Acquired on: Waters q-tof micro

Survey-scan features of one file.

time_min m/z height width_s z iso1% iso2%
8.67 526.429 1.1e3 7 1 24 -
8.67 107.967 4.9e2 4 - - -
8.67 556.440 4.6e2 1 - - -
8.67 376.320 5.7e2 2 - - -
8.67 128.953 5.6e2 1 - - -
8.67 407.342 5.5e2 2 - - -
8.68 120.983 8.3e2 2 - - -
8.68 927.766 6.7e2 1 - - -
8.68 111.092 5.8e2 3 - - -
8.68 135.089 5.5e2 2 - - -
8.68 166.010 5.0e2 3 - - -
8.68 482.393 5.1e2 3 - - -
8.68 217.107 5.1e2 3 - - -
8.68 393.299 8.0e2 4 - - -
8.68 102.135 6.8e2 1 - - -
8.68 235.913 4.8e2 4 - - -
8.69 953.793 9.3e2 3 1 66 -
8.69 709.512 6.8e2 8 - - -
8.69 219.179 5.6e2 3 - - -
8.69 938.832 5.2e2 2 - - -
8.69 194.889 5.7e2 3 - - -
8.69 659.476 5.2e2 2 - - -
8.69 702.416 7.4e2 5 - - -
8.69 912.834 6.9e2 2 - - -
8.69 302.145 4.7e2 2 - - -
8.70 362.929 1.0e3 6 - - -
8.70 614.485 6.2e2 7 - - -
8.70 327.200 5.8e2 2 - - -
8.70 239.151 9.6e2 2 - - -
8.70 912.798 8.5e2 2 - - -
8.70 932.877 8.3e2 2 - - -
8.70 929.767 6.3e2 2 - - -
8.70 283.175 7.7e2 6 - - -
8.70 90.985 5.3e2 1 - - -
8.70 129.054 5.2e2 2 - - -
8.70 421.355 4.8e2 1 - - -
8.71 120.981 5.8e2 4 - - -
8.71 365.277 5.0e2 6 - - -
8.71 932.846 4.8e2 3 - - -
8.71 350.255 4.6e2 1 - - -
8.71 570.460 7.1e2 2 - - -
8.71 913.799 5.9e2 2 - - -
8.71 130.967 4.5e2 2 - - -
8.72 267.967 1.3e3 10 - - -
8.72 482.411 5.0e2 3 - - -
8.72 882.854 7.8e2 2 - - -
8.72 164.145 5.2e2 2 - - -
8.72 887.799 5.0e2 3 - - -
8.72 512.411 5.0e2 3 - - -
8.72 904.759 4.8e2 2 - - -
8.72 1106.035 5.6e2 2 - - -
8.72 723.498 4.8e2 2 - - -
8.72 413.264 4.6e2 2 - - -
8.73 239.147 1.0e3 6 - - -
8.73 922.861 5.6e2 2 - - -
8.73 125.106 5.5e2 1 - - -
8.73 304.301 9.6e2 2 - - -
8.73 241.003 6.5e2 2 - - -
8.73 708.531 5.4e2 2 - - -
8.74 240.233 7.6e2 5 - - -
8.74 279.089 6.1e2 3 - - -
8.74 468.384 4.9e2 6 - - -
8.74 393.303 7.3e2 4 - - -
8.74 145.017 5.4e2 4 - - -
8.75 288.926 1.1e3 1 - - -
8.75 430.913 1.1e3 10 - - -
8.75 723.515 6.1e2 2 - - -
8.75 139.122 5.6e2 4 - - -
8.75 243.939 5.9e2 3 - - -
8.76 195.119 8.4e2 2 - - -
8.76 150.027 8.3e2 2 - - -
8.76 722.534 8.5e2 3 - - -
8.76 526.435 7.9e2 3 - - -
8.76 360.323 6.4e2 1 - - -
8.76 709.520 5.7e2 3 - - -
8.76 125.107 5.0e2 4 - - -
8.77 194.887 7.8e2 16 - - -
8.77 220.934 7.3e2 7 - - -
8.77 566.893 5.8e2 2 - - -
8.77 960.821 5.0e2 3 - - -
8.77 703.512 4.7e2 3 - - -
8.77 219.176 8.6e2 4 - - -
8.77 198.957 5.1e2 7 - - -
8.77 181.042 6.4e2 3 - - -
8.77 217.104 4.6e2 7 - - -
8.78 482.403 7.1e2 6 - - -
8.78 894.848 4.8e2 3 - - -
8.78 363.311 5.1e2 5 - - -
8.78 413.264 4.9e2 4 - - -
8.78 681.490 4.9e2 4 - - -
8.78 920.862 4.6e2 1 - - -
8.78 915.778 8.1e2 4 - - -
8.78 614.479 7.1e2 3 - - -
8.78 226.180 6.5e2 1 - - -
8.78 665.462 5.5e2 1 - - -
8.78 171.992 4.6e2 3 - - -
8.79 128.953 5.7e2 6 - - -
8.79 920.873 5.6e2 1 - - -
8.79 102.091 5.5e2 1 - - -
8.79 377.322 5.2e2 4 - - -
